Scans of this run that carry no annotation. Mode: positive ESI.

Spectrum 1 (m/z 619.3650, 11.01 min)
117.090, 190 / 173.059, 181 / 226.979, 184 / 264.268, 403 / 270.013, 163 / 288.926, 187 / 290.927, 353 / 367.351, 163 / 376.096, 175 / 382.356, 246 / 393.977, 184 / 394.813, 187 / 413.982, 270 / 414.951, 193 / 415.968, 344 / 446.276, 205 / 457.981, 264 / 465.849, 193 / 475.995, 418 / 477.006, 163 / 477.985, 234 / 540.003, 999 / 541.007, 234 / 541.555, 166 / 555.991, 199 / 558.022, 178 / 617.541, 193 / 619.364, 619

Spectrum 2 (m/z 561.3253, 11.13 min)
166.096, 109 / 170.088, 102 / 183.064, 109 / 189.045, 139 / 242.281, 119 / 242.925, 142 / 252.278, 127 / 255.715, 137 / 260.069, 142 / 282.312, 179 / 308.278, 94 / 310.306, 162 / 336.982, 107 / 357.129, 94 / 415.223, 127 / 425.412, 137 / 427.169, 107 / 445.387, 119 / 457.283, 97 / 488.516, 99 / 515.328, 109 / 517.316, 152 / 558.516, 109 / 559.194, 99 / 559.378, 320 / 559.469, 109 / 559.514, 415 / 561.324, 999

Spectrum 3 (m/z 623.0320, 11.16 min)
90.978, 152 / 92.003, 176 / 116.084, 157 / 125.994, 211 / 245.937, 154 / 256.265, 157 / 267.950, 174 / 310.999, 149 / 311.301, 174 / 311.943, 231 / 331.960, 181 / 351.962, 166 / 353.958, 159 / 413.976, 149 / 414.983, 238 / 415.974, 229 / 455.978, 261 / 457.980, 236 / 477.992, 209 / 491.394, 149 / 540.004, 999 / 558.092, 157 / 559.024, 179 / 574.418, 157 / 619.391, 219 / 619.440, 157 / 620.379, 266 / 623.037, 708

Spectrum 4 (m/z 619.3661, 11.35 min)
67.994, 212 / 227.130, 193 / 251.133, 272 / 260.952, 238 / 264.269, 197 / 265.270, 216 / 290.923, 204 / 292.925, 216 / 294.939, 246 / 315.003, 242 / 331.955, 235 / 351.972, 231 / 393.969, 379 / 395.965, 197 / 414.953, 220 / 450.204, 220 / 455.989, 299 / 475.992, 450 / 477.987, 397 / 539.011, 204 / 540.006, 647 / 549.329, 250 / 556.434, 208 / 573.365, 363 / 577.529, 227 / 600.566, 204 / 616.508, 522 / 619.370, 999

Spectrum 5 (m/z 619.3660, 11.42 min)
108.079, 293 / 133.085, 288 / 199.128, 309 / 226.949, 314 / 248.046, 304 / 264.274, 649 / 289.943, 314 / 343.224, 309 / 353.954, 288 / 371.229, 345 / 393.958, 324 / 394.966, 345 / 411.997, 355 / 413.979, 283 / 420.400, 340 / 452.941, 278 / 455.999, 304 / 457.972, 283 / 475.998, 582 / 477.986, 582 / 516.480, 299 / 533.298, 314 / 539.878, 304 / 540.004, 999 / 558.013, 628 / 573.368, 484 / 617.503, 288 / 619.368, 973

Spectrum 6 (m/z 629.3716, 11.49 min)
183.058, 76 / 230.983, 79 / 245.133, 73 / 262.173, 69 / 281.107, 58 / 293.169, 82 / 307.109, 63 / 317.199, 80 / 318.216, 78 / 320.973, 69 / 326.180, 66 / 346.069, 71 / 387.113, 76 / 400.959, 62 / 405.206, 79 / 427.299, 62 / 432.869, 65 / 467.297, 121 / 472.355, 93 / 483.685, 61 / 492.848, 65 / 553.338, 82 / 589.016, 61 / 614.425, 71 / 615.470, 80 / 627.338, 62 / 627.611, 96 / 629.372, 999

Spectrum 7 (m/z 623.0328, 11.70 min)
133.086, 223 / 150.075, 248 / 158.963, 334 / 264.277, 730 / 267.938, 260 / 309.956, 235 / 329.955, 223 / 331.955, 326 / 349.968, 281 / 353.957, 268 / 373.968, 268 / 393.970, 578 / 415.966, 685 / 422.780, 244 / 434.962, 244 / 475.991, 549 / 477.992, 503 / 494.003, 375 / 524.208, 239 / 540.009, 999 / 540.999, 363 / 558.020, 351 / 611.228, 301 / 619.340, 227 / 619.420, 334 / 620.369, 405 / 621.416, 223 / 623.035, 957

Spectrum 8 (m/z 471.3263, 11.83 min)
138.908, 79 / 160.961, 142 / 226.895, 77 / 242.282, 153 / 243.191, 116 / 256.268, 132 / 260.938, 81 / 263.013, 84 / 281.137, 84 / 296.712, 74 / 339.093, 118 / 343.134, 130 / 344.219, 100 / 353.123, 172 / 368.223, 123 / 389.184, 53 / 406.334, 98 / 427.175, 84 / 427.212, 58 / 427.262, 130 / 428.330, 123 / 443.336, 81 / 444.350, 86 / 468.504, 114 / 469.309, 195 / 469.382, 72 / 469.460, 153 / 471.328, 999

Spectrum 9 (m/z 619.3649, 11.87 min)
173.868, 242 / 197.076, 279 / 206.888, 432 / 232.923, 218 / 264.259, 209 / 279.938, 223 / 287.954, 205 / 311.030, 242 / 311.298, 293 / 321.155, 265 / 331.211, 237 / 332.957, 232 / 351.963, 246 / 352.937, 214 / 393.966, 288 / 413.972, 214 / 437.193, 209 / 462.184, 246 / 475.984, 404 / 477.985, 474 / 481.223, 246 / 540.007, 651 / 540.580, 214 / 553.042, 279 / 556.873, 223 / 558.019, 228 / 566.526, 214 / 619.365, 999

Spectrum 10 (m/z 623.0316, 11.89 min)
151.114, 155 / 232.012, 217 / 254.036, 164 / 262.254, 164 / 293.187, 158 / 308.183, 176 / 312.305, 185 / 320.145, 176 / 331.958, 217 / 353.966, 173 / 354.946, 211 / 393.918, 176 / 393.964, 202 / 395.253, 196 / 413.974, 264 / 475.991, 231 / 478.000, 545 / 496.399, 193 / 529.459, 205 / 535.624, 193 / 540.011, 999 / 541.012, 214 / 558.019, 451 / 619.368, 261 / 620.362, 226 / 620.396, 158 / 621.360, 167 / 623.035, 686

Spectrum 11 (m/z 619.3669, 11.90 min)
115.079, 212 / 217.087, 226 / 232.921, 240 / 246.920, 222 / 289.975, 219 / 291.240, 205 / 315.121, 208 / 331.006, 205 / 352.968, 201 / 353.963, 233 / 375.986, 233 / 393.969, 194 / 398.976, 208 / 415.977, 247 / 432.965, 226 / 457.934, 261 / 475.996, 530 / 496.005, 201 / 535.362, 205 / 540.009, 999 / 540.808, 240 / 558.020, 240 / 558.494, 240 / 559.025, 236 / 573.350, 230 / 595.840, 226 / 607.802, 215 / 619.366, 702

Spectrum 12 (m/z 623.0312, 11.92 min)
81.100, 172 / 175.141, 174 / 179.211, 164 / 197.135, 143 / 216.931, 153 / 229.098, 150 / 267.901, 146 / 270.004, 160 / 311.957, 153 / 314.045, 179 / 338.384, 195 / 351.952, 143 / 393.969, 324 / 408.160, 148 / 413.986, 141 / 418.250, 150 / 455.240, 146 / 455.987, 183 / 475.996, 228 / 477.997, 240 / 478.963, 174 / 540.005, 999 / 558.017, 296 / 559.041, 188 / 619.364, 148 / 621.362, 289 / 621.424, 146 / 623.031, 646

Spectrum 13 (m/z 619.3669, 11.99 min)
117.090, 253 / 123.111, 213 / 177.126, 229 / 225.142, 209 / 242.288, 209 / 265.940, 221 / 268.977, 229 / 269.003, 225 / 269.241, 229 / 289.928, 201 / 289.952, 241 / 290.928, 229 / 309.951, 217 / 333.960, 261 / 355.220, 221 / 373.958, 241 / 393.974, 363 / 395.975, 217 / 429.148, 209 / 475.992, 261 / 477.987, 549 / 540.012, 687 / 558.015, 225 / 574.372, 348 / 616.579, 272 / 616.605, 205 / 617.308, 221 / 619.366, 999

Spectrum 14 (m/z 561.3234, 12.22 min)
52.927, 92 / 66.062, 76 / 107.969, 151 / 118.971, 121 / 157.961, 82 / 184.883, 78 / 282.278, 84 / 290.151, 139 / 302.873, 84 / 309.258, 88 / 328.979, 102 / 344.802, 90 / 362.384, 131 / 411.129, 143 / 445.256, 137 / 446.885, 92 / 457.281, 98 / 467.378, 80 / 479.310, 92 / 493.219, 82 / 515.307, 159 / 558.238, 117 / 558.502, 102 / 558.591, 94 / 559.379, 466 / 559.518, 308 / 559.587, 96 / 561.326, 999

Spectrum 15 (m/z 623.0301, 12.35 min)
195.103, 213 / 259.058, 262 / 269.247, 209 / 269.937, 584 / 284.273, 266 / 290.003, 242 / 316.825, 250 / 329.958, 266 / 330.933, 217 / 331.946, 217 / 334.941, 230 / 340.366, 306 / 380.029, 222 / 391.968, 242 / 413.989, 278 / 415.236, 217 / 415.975, 358 / 455.979, 222 / 477.988, 632 / 511.262, 294 / 540.006, 814 / 542.001, 322 / 558.019, 451 / 568.332, 217 / 573.447, 209 / 602.394, 209 / 620.378, 250 / 623.032, 999

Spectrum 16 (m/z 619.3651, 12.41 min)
133.025, 212 / 158.962, 194 / 165.927, 205 / 181.951, 176 / 185.917, 216 / 200.062, 194 / 206.899, 194 / 222.886, 190 / 233.032, 220 / 274.026, 230 / 279.742, 223 / 283.813, 220 / 291.931, 172 / 351.952, 194 / 364.002, 172 / 393.983, 183 / 415.975, 201 / 416.025, 187 / 455.982, 311 / 475.990, 223 / 477.989, 380 / 483.165, 223 / 521.061, 216 / 539.933, 209 / 540.008, 904 / 559.009, 198 / 587.964, 230 / 619.366, 999

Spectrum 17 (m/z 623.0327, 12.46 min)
148.947, 276 / 185.952, 226 / 186.121, 226 / 213.003, 288 / 247.939, 226 / 248.973, 230 / 264.263, 255 / 267.944, 300 / 286.994, 259 / 312.297, 280 / 332.932, 234 / 338.349, 313 / 352.930, 226 / 393.971, 391 / 416.983, 255 / 419.284, 259 / 429.291, 247 / 467.353, 230 / 475.988, 395 / 477.997, 271 / 478.986, 239 / 494.006, 230 / 520.007, 263 / 540.007, 999 / 558.019, 654 / 620.364, 576 / 621.366, 263 / 623.027, 732

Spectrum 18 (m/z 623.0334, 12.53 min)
229.984, 125 / 254.920, 127 / 264.162, 127 / 267.953, 189 / 280.997, 130 / 282.973, 139 / 289.998, 139 / 320.261, 150 / 331.949, 166 / 333.945, 166 / 351.982, 152 / 413.982, 250 / 422.296, 139 / 455.193, 134 / 455.990, 250 / 476.989, 127 / 477.993, 237 / 538.884, 130 / 540.008, 692 / 558.010, 280 / 560.537, 171 / 561.498, 271 / 562.501, 132 / 607.466, 150 / 619.358, 241 / 620.366, 273 / 621.389, 159 / 623.032, 999

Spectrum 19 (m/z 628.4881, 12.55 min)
90.976, 82 / 133.083, 102 / 135.007, 74 / 193.051, 116 / 203.069, 90 / 208.891, 104 / 231.095, 91 / 243.285, 88 / 257.023, 84 / 260.108, 104 / 278.919, 82 / 292.217, 68 / 314.324, 81 / 353.797, 98 / 358.152, 82 / 427.752, 93 / 457.900, 86 / 463.203, 70 / 492.240, 91 / 558.104, 79 / 560.501, 999 / 560.671, 86 / 561.504, 279 / 562.511, 209 / 563.517, 72 / 625.443, 81 / 625.592, 79 / 626.558, 67

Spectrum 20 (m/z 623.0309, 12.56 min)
226.950, 360 / 244.931, 264 / 246.920, 264 / 288.002, 274 / 289.952, 304 / 322.972, 264 / 331.970, 360 / 340.347, 294 / 353.963, 304 / 360.114, 264 / 373.976, 451 / 393.973, 999 / 408.936, 264 / 414.973, 284 / 415.979, 558 / 421.260, 477 / 455.988, 715 / 475.998, 558 / 477.277, 294 / 477.993, 781 / 539.879, 314 / 540.010, 959 / 558.015, 512 / 619.367, 441 / 619.464, 294 / 619.878, 269 / 620.352, 416 / 623.034, 816

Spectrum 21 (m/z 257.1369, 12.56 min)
71.902, 55 / 87.906, 63 / 93.060, 62 / 105.032, 54 / 118.069, 58 / 128.050, 39 / 130.064, 49 / 130.071, 37 / 133.047, 58 / 134.061, 60 / 146.060, 188 / 147.068, 253 / 148.087, 39 / 158.056, 49 / 162.058, 37 / 174.054, 97 / 175.063, 999 / 183.093, 50 / 186.054, 53 / 186.097, 41 / 188.071, 110 / 189.079, 40 / 190.085, 65 / 200.066, 52 / 200.122, 47 / 202.078, 47 / 228.131, 48 / 254.182, 45

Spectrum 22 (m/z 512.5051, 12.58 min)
115.073, 408 / 129.078, 368 / 166.091, 414 / 177.114, 519 / 181.947, 401 / 195.120, 322 / 205.114, 427 / 227.237, 348 / 249.127, 355 / 256.263, 421 / 257.266, 631 / 273.245, 473 / 282.286, 421 / 283.175, 539 / 283.264, 440 / 304.936, 335 / 305.211, 329 / 315.079, 315 / 378.376, 322 / 385.181, 309 / 437.781, 414 / 449.947, 427 / 450.816, 375 / 461.306, 335 / 469.415, 427 / 509.829, 361 / 510.840, 493 / 512.511, 999

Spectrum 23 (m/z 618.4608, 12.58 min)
87.044, 244 / 156.141, 248 / 175.031, 216 / 195.101, 224 / 209.101, 240 / 211.090, 224 / 212.910, 232 / 236.808, 208 / 288.988, 200 / 351.968, 196 / 354.936, 228 / 371.965, 232 / 374.008, 340 / 393.958, 428 / 398.965, 232 / 413.988, 224 / 456.001, 248 / 475.991, 256 / 483.385, 232 / 527.407, 204 / 533.529, 248 / 540.006, 999 / 543.377, 224 / 558.025, 220 / 560.503, 819 / 561.507, 308 / 615.584, 208 / 616.568, 220

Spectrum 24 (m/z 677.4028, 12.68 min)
87.041, 101 / 110.101, 112 / 135.004, 114 / 165.166, 108 / 197.084, 156 / 226.948, 112 / 265.261, 121 / 282.327, 130 / 302.962, 97 / 321.147, 92 / 353.216, 117 / 396.096, 86 / 404.144, 117 / 411.269, 95 / 439.164, 92 / 535.372, 132 / 537.388, 277 / 537.421, 141 / 538.388, 121 / 551.330, 130 / 552.498, 110 / 605.502, 114 / 608.401, 97 / 615.462, 88 / 631.415, 92 / 635.407, 101 / 675.367, 121 / 677.403, 999

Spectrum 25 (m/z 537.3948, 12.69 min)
80.927, 30 / 81.054, 30 / 112.052, 38 / 164.083, 34 / 174.944, 27 / 193.120, 34 / 194.063, 27 / 200.198, 35 / 226.070, 30 / 251.870, 28 / 252.269, 49 / 253.271, 36 / 256.263, 61 / 257.264, 29 / 264.168, 35 / 264.269, 485 / 265.270, 114 / 275.081, 35 / 282.279, 174 / 283.268, 35 / 312.297, 27 / 330.857, 27 / 367.168, 29 / 369.207, 36 / 371.166, 47 / 398.849, 34 / 482.952, 30 / 537.394, 999

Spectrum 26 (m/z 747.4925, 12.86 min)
84.043, 151 / 86.098, 140 / 87.054, 155 / 88.108, 123 / 157.101, 121 / 185.119, 136 / 203.131, 112 / 281.144, 123 / 495.259, 223 / 495.308, 140 / 496.271, 210 / 497.263, 110 / 549.496, 112 / 551.328, 936 / 552.330, 151 / 552.375, 157 / 553.332, 106 / 606.083, 138 / 607.392, 999 / 608.392, 295 / 609.398, 310 / 663.447, 634 / 664.449, 267 / 665.461, 197 / 677.406, 115 / 685.437, 172 / 686.453, 165 / 747.490, 159

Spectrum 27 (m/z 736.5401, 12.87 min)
158.962, 536 / 164.012, 472 / 171.101, 554 / 184.074, 491 / 206.959, 572 / 227.246, 536 / 247.054, 508 / 253.137, 436 / 306.786, 409 / 365.191, 409 / 399.242, 445 / 495.257, 618 / 533.850, 517 / 538.406, 627 / 551.328, 399 / 572.286, 472 / 597.481, 472 / 597.889, 454 / 599.487, 390 / 618.542, 427 / 648.288, 600 / 663.436, 409 / 664.473, 390 / 667.529, 436 / 670.607, 999 / 671.604, 672 / 733.519, 399 / 734.464, 427

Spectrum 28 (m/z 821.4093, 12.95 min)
87.041, 82 / 115.991, 139 / 153.110, 88 / 156.139, 118 / 158.104, 83 / 158.126, 99 / 158.149, 102 / 162.100, 104 / 164.080, 88 / 175.131, 121 / 200.116, 123 / 215.140, 111 / 235.155, 90 / 244.166, 101 / 319.213, 113 / 332.210, 104 / 365.224, 104 / 400.227, 88 / 475.289, 137 / 537.386, 121 / 539.392, 92 / 597.392, 102 / 685.434, 999 / 685.525, 111 / 686.439, 658 / 687.440, 130 / 688.444, 85 / 689.781, 92

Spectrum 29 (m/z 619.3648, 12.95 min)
173.014, 236 / 232.932, 255 / 234.997, 240 / 289.944, 233 / 329.960, 168 / 331.948, 381 / 345.090, 225 / 350.953, 164 / 353.958, 198 / 378.959, 206 / 379.791, 191 / 393.964, 206 / 393.972, 191 / 396.941, 195 / 413.976, 198 / 457.971, 168 / 476.002, 221 / 477.981, 286 / 533.485, 240 / 538.428, 221 / 540.000, 694 / 548.689, 183 / 553.383, 198 / 558.023, 381 / 573.355, 221 / 615.563, 206 / 616.572, 175 / 619.368, 999

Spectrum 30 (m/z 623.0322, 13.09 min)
90.976, 248 / 109.105, 225 / 123.995, 202 / 162.996, 208 / 188.011, 288 / 252.270, 228 / 262.927, 208 / 264.266, 999 / 265.270, 182 / 274.926, 189 / 282.287, 268 / 311.315, 215 / 349.966, 225 / 352.946, 192 / 393.973, 189 / 395.969, 185 / 415.975, 328 / 475.991, 202 / 477.991, 397 / 540.014, 771 / 541.027, 258 / 558.016, 404 / 619.363, 420 / 620.370, 341 / 621.332, 232 / 621.366, 357 / 621.422, 185 / 623.031, 953

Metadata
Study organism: Homo sapiens
MS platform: maXis
Preparation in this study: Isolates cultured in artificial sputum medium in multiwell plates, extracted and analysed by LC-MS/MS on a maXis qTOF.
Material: culture
Medium: artificial sputum medium
Data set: CF Strains ASM Media
